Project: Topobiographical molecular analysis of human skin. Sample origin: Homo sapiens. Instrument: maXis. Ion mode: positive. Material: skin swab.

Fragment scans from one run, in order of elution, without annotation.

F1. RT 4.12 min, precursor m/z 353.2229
{"peaks": [[88.9159, 190], [97.9632, 209], [99.0425, 228], [113.0957, 228], [115.0599, 219], [127.0792, 200], [135.0793, 200], [161.0917, 228], [163.1142, 219], [171.1015, 228], [173.0967, 228], [189.1278, 257], [207.1487, 200], [209.1140, 514], [212.1634, 228], [216.1172, 228], [217.1560, 200], [245.0648, 209], [247.1289, 219], [263.1974, 228], [282.1841, 295], [313.2466, 247], [331.2106, 209], [335.1918, 200], [335.2284, 219], [337.1055, 200], [351.1111, 495], [351.2117, 999]]}

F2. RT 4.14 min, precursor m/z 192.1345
{"peaks": [[91.0524, 35], [92.0571, 21], [105.0319, 15], [107.0883, 14], [119.0482, 395], [120.0530, 45], [133.0650, 12], [133.1003, 16], [135.1159, 24], [150.0996, 15], [167.0891, 12], [167.9795, 19], [192.1375, 999]]}

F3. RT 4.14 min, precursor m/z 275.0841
{"peaks": [[100.0443, 74], [103.0555, 59], [103.0716, 59], [121.0649, 68], [123.1168, 59], [137.1344, 74], [163.1548, 83], [170.0706, 65], [181.0597, 74], [182.0697, 65], [184.1304, 68], [191.0027, 59], [209.0503, 68], [212.1721, 59], [215.1205, 77], [229.0815, 62], [231.0024, 65], [235.1059, 59], [235.1729, 71], [236.1526, 74], [244.1134, 68], [247.1234, 68], [257.2451, 174], [259.1458, 74], [260.1999, 71], [273.1147, 59], [273.1599, 62], [275.0865, 999]]}

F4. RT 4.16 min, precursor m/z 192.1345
{"peaks": [[91.0537, 32], [100.0743, 43], [119.0488, 416], [120.0523, 31], [192.1377, 999]]}

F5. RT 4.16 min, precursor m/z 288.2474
{"peaks": [[106.0663, 61], [109.1017, 97], [112.9964, 64], [117.0669, 114], [120.0804, 64], [129.0887, 58], [155.1024, 64], [165.1213, 58], [169.1585, 106], [185.1409, 70], [186.1831, 72], [189.0897, 75], [189.1075, 56], [199.0599, 56], [207.2075, 78], [213.1813, 61], [220.2122, 72], [221.0940, 58], [222.2203, 337], [235.1683, 61], [240.2399, 92], [247.1266, 61], [250.2099, 58], [252.2307, 999], [253.2325, 173], [272.2014, 61], [286.1087, 61], [286.3139, 61]]}

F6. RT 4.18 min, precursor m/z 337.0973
{"peaks": [[91.0519, 270], [97.0647, 305], [107.0473, 247], [127.0054, 235], [130.0527, 317], [143.1024, 223], [151.0609, 247], [156.0919, 329], [163.0788, 270], [163.1118, 247], [167.0378, 317], [207.1288, 435], [219.1383, 223], [221.1028, 223], [221.1442, 259], [242.1450, 341], [257.0539, 317], [257.2461, 235], [270.9400, 270], [274.1302, 282], [275.1945, 259], [281.1499, 270], [290.1957, 247], [310.2280, 235], [327.1241, 317], [334.6608, 294], [335.1801, 376], [335.2168, 999]]}

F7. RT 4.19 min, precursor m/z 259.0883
{"peaks": [[103.0716, 285], [105.0340, 628], [106.0335, 342], [107.0863, 285], [109.0975, 342], [111.1107, 314], [121.0978, 285], [125.0960, 300], [129.0186, 342], [135.1117, 328], [137.0972, 285], [139.1065, 314], [145.1215, 614], [163.0755, 657], [163.1450, 300], [164.0762, 799], [184.1062, 300], [189.1142, 300], [191.0522, 285], [195.0993, 285], [198.0457, 342], [213.0970, 285], [222.0676, 285], [227.1598, 314], [228.0987, 328], [238.1459, 385], [240.1228, 385], [257.2443, 999]]}

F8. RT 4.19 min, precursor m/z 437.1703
{"peaks": [[105.0674, 68], [109.1059, 80], [122.1085, 88], [125.0538, 77], [137.0134, 66], [141.0879, 77], [193.1243, 143], [201.1184, 66], [210.1210, 71], [236.1344, 88], [253.0784, 68], [257.1144, 63], [263.1556, 63], [291.1888, 66], [309.2013, 63], [311.1916, 63], [313.2608, 63], [317.1316, 94], [333.2511, 66], [341.0633, 63], [377.1531, 291], [378.1526, 148], [385.1332, 68], [422.3435, 66], [434.2202, 71], [434.3212, 77], [435.2663, 328], [437.1763, 999]]}

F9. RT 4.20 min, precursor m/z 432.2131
{"peaks": [[95.0861, 84], [99.0782, 107], [105.0683, 96], [107.0822, 88], [120.0869, 107], [121.1022, 167], [125.0924, 143], [154.0741, 103], [173.0958, 92], [186.0699, 92], [203.0431, 92], [208.0721, 147], [213.1057, 92], [215.0908, 88], [225.0730, 92], [226.0886, 92], [227.1268, 155], [233.1243, 167], [235.0968, 100], [235.1322, 999], [245.1335, 219], [295.1530, 525], [296.1605, 107], [306.1060, 103], [313.2116, 100], [321.1179, 92], [404.1052, 96], [414.2146, 100]]}

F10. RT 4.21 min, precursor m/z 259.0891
{"peaks": [[106.9527, 35], [109.0988, 42], [117.0902, 27], [137.0250, 35], [157.0472, 38], [163.0775, 29], [164.0784, 39], [164.1111, 30], [165.0799, 33], [167.1431, 27], [172.1016, 33], [177.1591, 34], [187.1526, 34], [196.0702, 37], [201.1842, 30], [207.1402, 30], [214.1635, 38], [219.1883, 31], [221.1530, 31], [223.7596, 30], [229.0786, 44], [233.1468, 31], [240.1258, 29], [245.0645, 29], [245.0992, 33], [257.0980, 31], [257.2463, 79], [259.0927, 999]]}

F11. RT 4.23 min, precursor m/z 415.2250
{"peaks": [[91.0527, 171], [93.0709, 164], [97.1006, 394], [113.0957, 158], [123.0793, 269], [125.0984, 171], [137.0948, 177], [165.0727, 171], [171.1005, 605], [172.1007, 269], [189.1143, 210], [191.0714, 447], [192.1227, 164], [209.1193, 171], [218.0242, 164], [227.1272, 933], [245.1378, 250], [259.0924, 256], [260.0974, 164], [261.1091, 999], [262.1048, 322], [280.0441, 184], [299.0648, 197], [379.2408, 217], [395.2562, 177], [397.2222, 611], [398.2174, 375], [413.2111, 256]]}

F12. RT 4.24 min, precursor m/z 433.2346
{"peaks": [[93.0671, 35], [97.1006, 42], [107.0856, 57], [117.0776, 39], [125.0934, 101], [137.0901, 40], [153.0906, 49], [165.0906, 38], [171.0993, 86], [186.1078, 40], [189.1104, 162], [227.1272, 745], [228.1308, 108], [245.1369, 999], [246.1418, 236], [247.1400, 43], [263.1201, 35], [286.1120, 34], [343.1593, 34], [355.6645, 35], [359.1261, 35], [397.2220, 309], [398.2178, 61], [415.2320, 663], [416.2361, 133], [417.2363, 38], [431.2359, 47], [431.2698, 55]]}

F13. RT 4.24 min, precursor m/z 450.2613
{"peaks": [[97.0993, 84], [121.0343, 84], [121.0628, 77], [125.0954, 182], [143.1047, 88], [165.0910, 77], [171.1015, 88], [181.0588, 98], [183.0969, 144], [206.1256, 88], [227.1269, 393], [245.0618, 130], [245.1367, 985], [246.1400, 168], [257.0952, 81], [279.1664, 84], [338.1139, 81], [391.1456, 81], [397.2256, 172], [415.2316, 999], [416.2383, 214], [418.2249, 91], [419.8629, 88], [431.1861, 81], [433.2444, 137], [439.1991, 81], [443.1956, 91], [447.2377, 91]]}

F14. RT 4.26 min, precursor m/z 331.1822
{"peaks": [[101.0570, 58], [105.0325, 305], [105.0694, 54], [106.0376, 51], [117.0647, 51], [131.0863, 58], [132.9710, 54], [134.1013, 51], [146.0522, 58], [149.0597, 999], [150.0634, 119], [158.1128, 51], [175.1431, 63], [177.0872, 298], [179.1465, 56], [184.1061, 58], [203.1224, 56], [240.0981, 51], [244.1196, 63], [246.1024, 68], [273.1402, 56], [277.2199, 49], [284.2150, 54], [287.1588, 61], [289.1534, 54], [294.2433, 51], [328.2468, 58], [331.1823, 54]]}

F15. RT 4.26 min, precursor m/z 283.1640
{"peaks": [[107.0495, 999], [108.0526, 117], [121.0655, 39], [133.0643, 71], [134.0676, 34], [147.0803, 100], [189.1271, 227], [190.1330, 46]]}

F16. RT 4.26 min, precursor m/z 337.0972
{"peaks": [[95.0861, 132], [97.0640, 132], [117.0690, 137], [135.0400, 122], [137.1344, 106], [151.0609, 122], [163.0076, 106], [181.0865, 111], [183.1040, 106], [184.1005, 127], [185.1245, 132], [201.1465, 127], [202.0668, 127], [203.0657, 106], [207.1430, 116], [208.0827, 127], [269.1378, 127], [273.1731, 111], [275.2604, 106], [277.1702, 111], [290.0872, 122], [293.1020, 180], [297.1527, 106], [302.1084, 111], [309.1013, 111], [318.1711, 111], [320.1957, 127], [335.2187, 999]]}

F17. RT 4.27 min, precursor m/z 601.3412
{"peaks": [[107.0487, 307], [108.0518, 43], [133.0640, 35], [147.0800, 49], [189.1250, 95], [190.1291, 36], [261.1085, 31], [283.1684, 999], [284.1714, 173], [365.1351, 112]]}

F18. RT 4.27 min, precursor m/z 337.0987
{"peaks": [[93.0690, 193], [95.0822, 201], [116.0542, 227], [121.0606, 227], [131.0841, 168], [145.0616, 176], [149.0978, 193], [151.0731, 201], [153.1279, 185], [155.1098, 168], [157.1045, 176], [167.1072, 185], [175.1194, 168], [184.1116, 227], [189.1204, 168], [192.0841, 176], [195.0160, 168], [219.1089, 185], [229.1147, 185], [235.1242, 176], [246.0963, 235], [247.0859, 176], [283.1737, 168], [317.2639, 176], [321.1393, 168], [321.1856, 201], [335.2142, 999], [335.2721, 185]]}

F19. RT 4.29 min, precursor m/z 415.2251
{"peaks": [[97.1000, 81], [107.0473, 52], [107.0850, 56], [109.0634, 52], [117.0691, 113], [125.0953, 227], [135.0808, 73], [149.1319, 52], [171.1022, 482], [172.0989, 58], [176.0468, 61], [189.1105, 475], [193.0802, 52], [209.1194, 54], [227.1272, 999], [228.1280, 175], [236.1406, 54], [261.1070, 100], [321.0860, 92], [361.2328, 88], [377.2365, 75], [379.2467, 69], [381.2330, 86], [382.2515, 67], [397.1692, 54], [397.2204, 427], [398.2218, 79], [399.2279, 71]]}

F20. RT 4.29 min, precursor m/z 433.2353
{"peaks": [[97.1000, 35], [107.0848, 52], [125.0953, 77], [171.1006, 80], [189.1118, 67], [227.1272, 892], [228.1300, 114], [245.1373, 492], [246.1405, 75], [397.2200, 313], [398.2243, 66], [415.2302, 999], [416.2357, 249], [417.2351, 35]]}

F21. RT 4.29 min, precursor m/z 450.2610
{"peaks": [[125.0945, 89], [171.1022, 51], [189.1123, 35], [227.1261, 579], [228.1313, 142], [229.1319, 40], [245.0695, 46], [245.1367, 465], [246.1395, 62], [247.1464, 36], [397.2193, 208], [398.2270, 40], [415.2314, 999], [416.2350, 271], [417.2394, 45], [433.2397, 43]]}

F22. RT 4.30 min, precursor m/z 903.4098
{"peaks": [[91.0528, 79], [115.0563, 85], [120.0848, 85], [139.0760, 100], [145.1024, 85], [167.1082, 94], [193.1232, 100], [227.0594, 239], [229.1268, 88], [245.0694, 215], [246.0723, 133], [263.0793, 315], [284.0995, 82], [301.0927, 236], [319.1095, 188], [358.2151, 82], [372.0929, 85], [422.9240, 82], [439.7579, 82], [455.2279, 88], [457.2645, 82], [471.1873, 999], [472.1965, 336], [474.2768, 82], [475.2836, 97], [505.3021, 97], [638.1867, 100], [903.4226, 185]]}

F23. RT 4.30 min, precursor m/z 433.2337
{"peaks": [[125.0960, 72], [171.1009, 76], [177.0428, 32], [181.1214, 47], [189.1113, 65], [190.1099, 44], [227.1272, 973], [228.1304, 124], [229.1302, 32], [231.1229, 58], [241.1413, 63], [243.1252, 46], [245.1375, 632], [246.1393, 110], [259.1549, 49], [267.1604, 34], [291.0888, 33], [295.1480, 36], [323.1591, 44], [338.1104, 33], [397.2200, 293], [398.2240, 94], [399.2345, 35], [415.2312, 999], [416.2309, 157], [431.2018, 31], [431.2363, 52]]}

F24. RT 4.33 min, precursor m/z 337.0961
{"peaks": [[125.0614, 142], [130.1571, 186], [135.0378, 157], [135.0794, 149], [143.0834, 171], [151.0757, 142], [163.0737, 164], [167.1073, 179], [180.1381, 171], [191.1237, 142], [217.1182, 149], [220.1048, 201], [223.1564, 157], [226.7825, 142], [228.1378, 142], [235.1335, 171], [235.1609, 171], [236.1437, 209], [261.1438, 149], [275.0561, 164], [275.2672, 149], [291.0804, 149], [301.0728, 179], [309.1260, 171], [320.2315, 164], [321.2123, 231], [335.0903, 149], [335.2168, 999]]}

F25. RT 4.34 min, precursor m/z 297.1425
{"peaks": [[107.0488, 999], [108.0510, 139], [109.1011, 48], [121.0651, 53], [127.1108, 31], [131.0887, 33], [133.0638, 168], [137.1042, 31], [152.1479, 31], [185.1058, 31], [190.0972, 32], [239.2361, 49], [241.1912, 42], [253.0976, 31], [257.2468, 176], [258.2548, 41], [275.2585, 40], [277.2155, 47]]}

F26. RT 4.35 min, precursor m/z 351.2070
{"peaks": [[127.1085, 692], [135.1141, 563], [139.0058, 589], [139.1183, 692], [159.1196, 563], [165.0959, 589], [186.1161, 563], [188.0741, 563], [193.1576, 563], [195.0983, 563], [199.1525, 615], [203.0886, 692], [211.1311, 589], [213.1494, 589], [215.1045, 615], [226.1333, 666], [233.0772, 589], [247.1549, 641], [249.1123, 794], [251.1624, 589], [253.1419, 589], [261.1471, 589], [264.0822, 589], [265.0977, 641], [307.0950, 563], [313.0957, 589], [331.2266, 615], [349.1971, 999]]}

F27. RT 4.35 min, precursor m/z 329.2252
{"peaks": [[105.0319, 171], [109.1000, 97], [127.0547, 66], [139.1109, 140], [140.1143, 94], [147.0729, 59], [149.0587, 639], [151.1125, 88], [155.1045, 204], [157.1216, 301], [167.1459, 94], [173.1153, 86], [175.1126, 57], [179.1080, 72], [185.1193, 64], [189.1023, 81], [192.1532, 59], [193.1208, 206], [209.1531, 68], [211.1325, 198], [275.1992, 99], [286.2760, 81], [293.1727, 83], [293.2083, 999], [294.2143, 171], [295.2256, 79], [311.2199, 283], [312.2220, 97]]}

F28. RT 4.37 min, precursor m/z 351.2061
{"peaks": [[132.0648, 204], [137.0973, 235], [140.1167, 214], [155.1097, 204], [179.1415, 245], [185.1194, 194], [201.0228, 194], [203.1453, 235], [211.1283, 224], [215.1354, 194], [249.2190, 285], [250.1395, 204], [259.0790, 235], [261.2114, 214], [275.1552, 255], [277.2136, 367], [293.1806, 224], [310.1722, 204], [312.0623, 214], [314.2754, 204], [316.1992, 245], [324.1644, 285], [327.1135, 204], [331.1931, 204], [332.1888, 235], [333.2968, 224], [335.2183, 255], [349.1960, 999]]}

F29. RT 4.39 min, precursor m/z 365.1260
{"peaks": [[95.0823, 416], [133.1019, 853], [145.0689, 478], [150.0548, 333], [155.1100, 541], [159.0770, 437], [167.0650, 395], [179.0218, 520], [184.0119, 416], [195.0856, 520], [199.1357, 395], [205.1138, 416], [220.1285, 437], [220.1727, 562], [277.2169, 541], [287.1658, 416], [287.2096, 437], [293.2112, 395], [310.2072, 395], [315.2312, 395], [318.1183, 395], [323.0878, 395], [327.1924, 312], [327.2269, 374], [328.2256, 478], [363.2112, 999]]}

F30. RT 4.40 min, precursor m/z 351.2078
{"peaks": [[96.9916, 67], [97.9652, 64], [107.0843, 61], [133.0880, 74], [135.1141, 70], [143.0929, 70], [151.0935, 77], [155.1099, 58], [157.0871, 61], [160.0815, 64], [167.1432, 70], [179.0616, 67], [191.1430, 77], [195.0938, 132], [219.1425, 80], [236.1559, 61], [248.0902, 64], [256.0922, 61], [259.1684, 61], [264.1694, 67], [294.1412, 70], [301.1763, 67], [314.2364, 67], [334.1992, 61], [334.2464, 64], [335.2285, 64], [349.1905, 257], [351.2128, 999]]}

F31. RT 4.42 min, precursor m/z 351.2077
{"peaks": [[103.0576, 420], [105.0287, 350], [128.0494, 386], [131.0887, 386], [154.0742, 420], [158.1255, 386], [163.0788, 386], [167.1176, 403], [169.1180, 386], [171.1017, 368], [184.0928, 491], [193.0609, 368], [193.1272, 403], [213.1117, 350], [217.0672, 386], [221.1147, 350], [229.1118, 438], [229.1961, 403], [246.0122, 386], [257.1510, 386], [271.1070, 368], [292.1839, 368], [301.1488, 368], [304.0366, 350], [310.0880, 438], [349.1148, 473], [349.1631, 561], [349.1994, 999]]}

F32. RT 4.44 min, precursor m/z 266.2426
{"peaks": [[106.0650, 476], [109.1006, 690], [119.0891, 476], [123.1169, 595], [132.0808, 500], [133.0996, 785], [153.0444, 666], [163.0103, 476], [163.1499, 642], [173.0603, 476], [176.1155, 523], [177.1592, 523], [181.1188, 737], [189.1691, 595], [193.1190, 547], [203.1453, 547], [207.1948, 476], [215.0141, 476], [227.0671, 618], [234.2189, 618], [236.2327, 666], [237.2380, 547], [238.9998, 476], [246.2212, 999], [247.2236, 500], [248.2360, 927], [249.1828, 500], [251.2002, 547]]}

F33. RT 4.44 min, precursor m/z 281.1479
{"peaks": [[105.0328, 112], [114.0917, 90], [115.0544, 112], [121.1001, 99], [128.0585, 106], [152.0621, 135], [153.0651, 157], [165.0659, 195], [178.0745, 202], [179.0793, 96], [187.0531, 93], [194.0672, 192], [197.0578, 429], [197.1124, 115], [199.0760, 189], [207.0760, 122], [210.0688, 170], [211.0735, 570], [212.0793, 150], [213.0909, 141], [216.0649, 90], [225.0880, 439], [239.1066, 221], [261.1921, 86], [263.1392, 189], [265.1398, 90], [266.2491, 195], [281.1520, 999]]}

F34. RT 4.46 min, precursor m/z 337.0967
{"peaks": [[95.0803, 233], [121.0279, 211], [131.0705, 266], [133.1008, 366], [140.0484, 222], [149.0906, 266], [153.0837, 255], [181.1401, 222], [193.1216, 211], [211.0964, 255], [223.0596, 211], [233.1257, 266], [239.2395, 211], [243.2043, 211], [245.0605, 266], [252.1337, 244], [263.0945, 211], [267.0922, 300], [275.1616, 211], [290.1043, 300], [291.1949, 222], [305.1747, 377], [307.1576, 266], [311.0585, 278], [317.1662, 289], [318.1394, 233], [335.1774, 278], [335.2189, 999]]}

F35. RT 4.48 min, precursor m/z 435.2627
{"peaks": [[107.0864, 323], [123.0787, 323], [131.0773, 323], [137.1345, 353], [143.0858, 338], [144.0935, 426], [153.0591, 411], [171.0990, 338], [205.1251, 426], [207.1346, 411], [219.0737, 353], [249.1447, 632], [263.1945, 309], [276.1354, 323], [299.0685, 323], [333.2004, 353], [339.2997, 309], [366.2217, 323], [372.1927, 309], [375.1327, 353], [383.2473, 367], [399.2301, 323], [412.1060, 323], [414.2837, 353], [415.2395, 338], [417.2565, 617], [421.3025, 323], [433.2523, 999]]}

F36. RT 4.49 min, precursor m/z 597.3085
{"peaks": [[91.0509, 44], [107.0483, 106], [129.0703, 30], [131.0848, 32], [133.0634, 131], [147.0795, 42], [171.1166, 46], [177.1116, 33], [187.1095, 48], [199.0729, 102], [211.0741, 385], [212.0753, 60], [213.0932, 73], [214.0920, 37], [225.0909, 120], [227.0701, 34], [239.1059, 69], [249.1049, 41], [281.1523, 999], [282.1560, 266], [337.1071, 38], [363.2224, 36], [389.1903, 32], [417.4307, 33], [595.3405, 93]]}

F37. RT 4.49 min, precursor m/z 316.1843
{"peaks": [[99.0803, 73], [105.0335, 452], [106.0370, 82], [107.0478, 73], [109.1018, 67], [119.0870, 70], [129.0517, 76], [130.0574, 73], [133.0667, 140], [147.0778, 95], [148.0704, 67], [149.0596, 999], [150.0604, 321], [153.1282, 82], [155.1050, 82], [160.0791, 82], [163.0725, 122], [183.0800, 79], [211.0766, 104], [212.0827, 113], [217.1007, 73], [226.1214, 73], [240.1230, 73], [268.1006, 76], [271.1268, 86], [281.1524, 742], [282.1575, 214], [309.1337, 76]]}

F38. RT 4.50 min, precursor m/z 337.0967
{"peaks": [[91.0566, 244], [93.0691, 233], [103.0556, 244], [109.0624, 278], [111.0836, 266], [113.9686, 233], [131.0842, 222], [135.1211, 266], [153.0911, 255], [167.0637, 311], [167.1099, 311], [197.0064, 233], [223.1357, 255], [273.0462, 266], [280.2774, 278], [286.7651, 233], [292.0549, 244], [298.1925, 244], [299.1133, 244], [299.1958, 222], [306.1794, 233], [311.1343, 222], [317.2862, 233], [318.1347, 266], [320.1748, 266], [331.2076, 255], [335.1781, 999], [335.2199, 355]]}

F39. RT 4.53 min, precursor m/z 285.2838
{"peaks": [[75.0664, 56], [91.0547, 56], [97.0661, 43], [97.0955, 41], [97.9672, 49], [109.0665, 43], [147.1163, 49], [153.1250, 43], [158.1155, 53], [166.0860, 47], [167.1073, 45], [187.1691, 56], [191.0853, 49], [205.1251, 47], [211.1678, 45], [218.1213, 49], [225.1608, 51], [233.1075, 47], [240.2309, 999], [241.2346, 171], [242.2404, 99], [247.0642, 47], [247.2376, 43], [248.1373, 47], [251.7204, 45], [258.1357, 62], [268.1265, 51], [269.1040, 51]]}

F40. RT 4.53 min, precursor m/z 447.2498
{"peaks": [[97.0641, 94], [106.0388, 90], [116.0581, 94], [121.0985, 125], [125.0928, 87], [137.0600, 150], [145.1024, 101], [149.0210, 143], [149.0591, 212], [161.0490, 87], [183.1068, 97], [189.1082, 254], [227.1255, 244], [233.1187, 160], [241.1424, 630], [245.1377, 386], [259.1540, 393], [261.1064, 139], [280.1421, 90], [329.0436, 94], [411.2343, 414], [412.2391, 202], [413.2438, 202], [429.2461, 999], [429.2926, 94], [430.2463, 289], [431.2590, 104], [445.2295, 104]]}

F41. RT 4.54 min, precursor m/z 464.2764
{"peaks": [[119.0869, 274], [124.1204, 285], [149.0215, 538], [149.0591, 538], [157.1021, 296], [158.1130, 285], [167.0379, 307], [185.1177, 307], [191.1760, 263], [193.0848, 999], [203.1084, 263], [209.1913, 252], [215.0695, 252], [227.1241, 527], [237.0779, 450], [238.0755, 263], [241.1314, 351], [242.1527, 252], [278.2207, 307], [282.1009, 285], [313.6729, 285], [341.1024, 977], [397.2327, 252], [413.2325, 307], [417.2884, 285], [429.2507, 999], [446.2903, 274], [460.1900, 263]]}

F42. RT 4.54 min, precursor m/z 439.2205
{"peaks": [[99.0387, 216], [103.0555, 189], [105.0308, 198], [113.0599, 243], [117.0691, 333], [119.0912, 207], [121.0957, 207], [141.1187, 189], [155.0579, 216], [165.1291, 261], [183.1041, 225], [195.1022, 198], [199.1189, 198], [204.0786, 216], [205.1536, 234], [211.0935, 342], [225.1448, 198], [227.1210, 198], [269.1497, 198], [285.2217, 216], [316.1779, 207], [337.2045, 243], [344.2174, 225], [377.2151, 207], [407.2800, 207], [425.2530, 225], [437.1757, 207], [437.2456, 999]]}

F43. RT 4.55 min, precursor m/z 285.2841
{"peaks": [[99.0783, 70], [106.0862, 180], [107.0885, 73], [111.0793, 73], [113.0599, 76], [114.0641, 61], [117.0909, 82], [125.0925, 70], [139.1136, 88], [141.9584, 73], [171.1173, 73], [173.1048, 64], [177.1645, 76], [191.1183, 64], [195.0606, 70], [205.1621, 64], [235.1683, 70], [240.2307, 807], [241.0666, 64], [241.2320, 64], [243.2288, 88], [247.0798, 64], [248.1310, 67], [249.0965, 73], [249.1886, 64], [261.0411, 64], [270.2893, 70], [285.2879, 999]]}

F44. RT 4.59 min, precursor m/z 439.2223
{"peaks": [[141.0926, 57], [153.0000, 55], [156.9899, 52], [184.0792, 60], [191.1484, 52], [195.1077, 52], [197.1191, 57], [222.1565, 67], [227.1389, 52], [230.1361, 57], [249.1529, 55], [251.1843, 67], [263.2169, 60], [279.0636, 62], [299.0959, 62], [309.2203, 57], [325.2569, 52], [348.2237, 62], [357.2054, 65], [365.2369, 52], [367.2039, 52], [385.2053, 65], [404.2132, 52], [405.2852, 55], [406.2287, 60], [407.2719, 52], [437.2791, 197], [439.2287, 999]]}

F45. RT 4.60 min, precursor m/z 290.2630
{"peaks": [[106.0848, 60], [109.0644, 30], [237.2192, 35], [254.2475, 198], [254.2799, 34], [255.2522, 63], [272.2574, 368], [273.1846, 30], [273.2598, 52], [288.2889, 999], [290.2670, 735]]}

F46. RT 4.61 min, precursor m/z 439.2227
{"peaks": [[123.0462, 405], [136.0540, 290], [139.0502, 362], [141.1139, 333], [181.0518, 362], [193.1189, 304], [218.1887, 318], [227.1282, 579], [248.1654, 376], [251.1231, 290], [253.0943, 290], [272.0899, 362], [279.1222, 391], [279.2097, 290], [285.1046, 318], [303.1185, 304], [346.1751, 333], [379.1481, 521], [385.2816, 304], [405.2212, 304], [405.2532, 304], [407.2382, 318], [407.2769, 391], [419.2466, 318], [421.2557, 347], [429.6642, 347], [436.2609, 347], [437.2501, 999]]}

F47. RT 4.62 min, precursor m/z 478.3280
{"peaks": [[102.0569, 97], [109.0997, 87], [123.0794, 80], [133.0880, 87], [157.0732, 80], [195.0966, 97], [206.1001, 163], [207.1489, 83], [215.1102, 97], [221.1177, 93], [226.1512, 93], [235.0816, 80], [257.0762, 90], [267.1572, 90], [287.1758, 87], [307.1576, 83], [309.2098, 210], [316.2841, 999], [317.2872, 360], [337.1059, 97], [395.2933, 83], [396.1674, 83], [399.2427, 83], [401.2647, 83], [403.1547, 87], [443.2168, 93], [460.3198, 97], [476.2640, 183]]}

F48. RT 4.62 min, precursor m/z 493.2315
{"peaks": [[105.0715, 470], [129.0616, 470], [143.0881, 490], [143.1048, 666], [163.1474, 470], [168.0724, 450], [186.1215, 431], [210.1183, 509], [225.1626, 490], [227.1659, 470], [273.1709, 999], [286.1727, 490], [292.1941, 548], [293.1498, 509], [295.1856, 862], [312.1395, 470], [358.2227, 450], [359.2545, 450], [379.1211, 470], [402.1932, 685], [439.2804, 450], [441.2852, 450], [455.2660, 587], [456.1853, 450], [456.2575, 470], [473.2699, 450], [475.2949, 744], [491.2705, 803]]}

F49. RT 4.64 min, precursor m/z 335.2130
{"peaks": [[105.0311, 47], [107.0823, 41], [120.0892, 41], [149.0584, 139], [150.0619, 153], [165.1290, 34], [167.1227, 39], [174.0687, 34], [174.0923, 37], [190.0780, 34], [193.0833, 78], [205.9489, 36], [208.1000, 39], [211.0993, 59], [263.0848, 34], [279.2285, 67], [289.1975, 41], [297.2372, 39], [301.1350, 44], [317.1827, 34], [317.2903, 67], [318.2155, 36], [319.2326, 37], [327.6998, 59], [333.1722, 36], [333.2001, 46], [333.3181, 46], [335.2178, 999]]}

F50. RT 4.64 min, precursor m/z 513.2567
{"peaks": [[116.0602, 73], [121.1001, 62], [141.0856, 57], [145.0138, 67], [147.1129, 59], [157.0996, 62], [167.1073, 73], [177.0560, 57], [181.0599, 57], [199.0599, 59], [209.1586, 59], [224.0959, 57], [225.1567, 59], [227.1236, 67], [261.1130, 175], [286.2232, 59], [310.2036, 65], [335.2177, 67], [336.0992, 70], [367.1888, 67], [380.2523, 65], [407.2328, 62], [475.2751, 67], [476.3141, 62], [479.3955, 62], [480.2186, 59], [495.3245, 67], [513.2642, 999]]}

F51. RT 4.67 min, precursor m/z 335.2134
{"peaks": [[97.1013, 201], [105.0694, 201], [106.0333, 193], [109.1017, 327], [111.0835, 227], [127.1488, 193], [145.0990, 243], [149.0593, 386], [150.0620, 529], [155.0999, 210], [162.0521, 185], [193.1022, 210], [226.0883, 193], [228.0987, 218], [234.2227, 185], [240.1690, 227], [255.0940, 210], [270.0571, 235], [277.1141, 235], [279.0934, 193], [295.1223, 201], [302.1811, 193], [305.1503, 344], [313.1553, 185], [316.2861, 269], [320.0500, 185], [333.1640, 327], [335.2177, 999]]}
